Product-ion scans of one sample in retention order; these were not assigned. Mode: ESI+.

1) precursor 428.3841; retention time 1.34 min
strong (>30%): 59.0630 428.3847
medium (5-30%): 136.0603

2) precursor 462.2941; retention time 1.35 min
strong (>30%): 428.2978 428.3839
medium (5-30%): 59.0646 184.0711 268.1441 290.9752 348.0695 402.2625 405.0102 428.3451 428.4181 462.3005
weak (<5%): 359.0266

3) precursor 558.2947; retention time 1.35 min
strong (>30%): 428.3829 558.2909
medium (5-30%): 405.0115 462.2967 499.2219 502.2542
weak (<5%): 104.1057 162.9540 290.9821 313.0030 319.1938 348.0703 359.0252 403.2236 417.2756 427.3414 428.0383 428.3037 428.3181 428.3311 445.1161 462.1986 462.2714 462.3623 493.0359 497.9341

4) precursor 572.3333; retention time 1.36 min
strong (>30%): 184.0728 572.3344
medium (5-30%): 558.2944
weak (<5%): 499.2202

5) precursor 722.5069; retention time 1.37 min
strong (>30%): 572.3337 722.5009
medium (5-30%): 184.0728 705.4761

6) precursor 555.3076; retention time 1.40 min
strong (>30%): 414.2722 520.3397
medium (5-30%): 184.0736 413.2685 502.3303

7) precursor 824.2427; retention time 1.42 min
strong (>30%): 570.3546 630.1925
medium (5-30%): 184.0732

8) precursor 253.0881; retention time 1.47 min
strong (>30%): 59.0638 116.9686 195.0357
weak (<5%): 253.0881

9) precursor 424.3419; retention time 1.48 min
strong (>30%): 398.3240 424.3428
medium (5-30%): 85.0287 195.0350 332.3309 407.3363
weak (<5%): 230.2464 239.1465 339.2505

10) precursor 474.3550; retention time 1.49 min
strong (>30%): 424.3433 474.3560
medium (5-30%): 332.3285 398.3265 407.3324 430.4042

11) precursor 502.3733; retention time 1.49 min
strong (>30%): 184.0732 496.3404 502.3724
medium (5-30%): 359.2073 424.3419 474.3610 478.3285 485.3470

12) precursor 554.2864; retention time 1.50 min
strong (>30%): 184.0747 413.2688 529.3754 546.3571 546.3999 554.2858
medium (5-30%): 247.2075 291.2336 387.2880 389.2683 403.2324 485.3474 496.3396 502.3680 508.3401 528.3014 530.2304 530.2906 546.2955
weak (<5%): 530.3168

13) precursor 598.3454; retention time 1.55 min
strong (>30%): 184.0728 459.2480 518.3206 598.3483
medium (5-30%): 313.2752 400.3422

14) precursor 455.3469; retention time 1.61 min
strong (>30%): 314.2775 363.2502 422.3249 455.3455
medium (5-30%): 59.0637 313.2777 422.1692 422.2137 422.2501
weak (<5%): 338.9565 404.2919 422.3790

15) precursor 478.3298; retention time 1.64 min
strong (>30%): 424.3435 444.3687 478.3275
medium (5-30%): 365.2743

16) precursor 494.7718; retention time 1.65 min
strong (>30%): 424.3405 444.3688 478.3264
medium (5-30%): 365.2664 419.2531
weak (<5%): 163.0158

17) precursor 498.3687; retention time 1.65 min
strong (>30%): 184.0737 496.3396
medium (5-30%): 104.1074 185.0757 186.0782 313.2721 478.3291 480.3333

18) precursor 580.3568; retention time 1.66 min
strong (>30%): 496.3384
medium (5-30%): 184.0730 478.3290 580.3580
weak (<5%): 554.3883

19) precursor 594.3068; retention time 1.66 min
strong (>30%): 184.0726 496.3382 580.3578 594.3069
medium (5-30%): 478.2593 478.3279 522.3526 534.2827
weak (<5%): 104.1078 419.1862 431.1842 475.2096 554.3940

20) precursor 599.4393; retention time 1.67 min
strong (>30%): 496.3418 594.3047 594.3747 599.4391
medium (5-30%): 184.0730 419.1867 449.1954 478.2589 534.2874 580.3624
weak (<5%): 104.1075 475.2131

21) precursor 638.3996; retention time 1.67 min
strong (>30%): 594.3036 599.4392 600.4610 638.4019
medium (5-30%): 184.0721 449.1954 459.2423 478.2616 496.3383 518.3179 534.2904 580.3560 583.4420 594.3782 600.3173
weak (<5%): 600.3757

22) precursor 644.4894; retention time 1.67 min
strong (>30%): 580.3582 594.3040 599.4404 600.4625 638.4039 644.4899
medium (5-30%): 184.0729 419.1942 459.2474 496.3392 518.3233 534.2883 580.3882 583.4393 594.3568 594.3817 594.4022 599.4744 600.3073 627.4659 638.2695
weak (<5%): 262.0841 478.2601

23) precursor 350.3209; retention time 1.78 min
strong (>30%): 151.0958 333.2994
medium (5-30%): 57.0738 71.0879 138.0481 235.2055 350.3190
weak (<5%): 85.1024 137.0460

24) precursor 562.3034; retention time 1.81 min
strong (>30%): 451.3619 468.3904
medium (5-30%): 283.1752 421.3506 424.3328 438.1826 438.3748 502.1883 562.2953
weak (<5%): 257.2476 468.3320

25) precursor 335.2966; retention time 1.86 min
strong (>30%): 282.2789
medium (5-30%): 217.0172 252.2702 264.2668 283.2616 300.2923 335.2930

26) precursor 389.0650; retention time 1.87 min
strong (>30%): 195.0360
medium (5-30%): 116.9689 371.0540

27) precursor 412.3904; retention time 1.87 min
strong (>30%): 195.0362
medium (5-30%): 59.0640 371.0551 389.0642 412.3889
weak (<5%): 218.0204

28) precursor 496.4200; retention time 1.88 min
strong (>30%): 184.0729 480.3437
medium (5-30%): 104.1076 339.2894 407.3401 424.3586 478.3269
weak (<5%): 462.2939

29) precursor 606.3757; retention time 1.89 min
strong (>30%): 184.0726 473.2587 480.3434 496.3378 532.3394 606.3744
medium (5-30%): 217.0188 327.2942 478.3248 480.3081
weak (<5%): 339.2904 407.3366 430.0412 465.3187 496.3029 532.4051

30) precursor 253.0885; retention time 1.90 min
strong (>30%): 59.0640 116.9690 195.0359
weak (<5%): 253.0883

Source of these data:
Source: Rattus norvegicus
Preparation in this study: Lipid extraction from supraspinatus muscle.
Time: 60 days after surgery
Setting: left shoulder
Material: supraspinatus muscle
Health: rotator cuff tear
Dataset: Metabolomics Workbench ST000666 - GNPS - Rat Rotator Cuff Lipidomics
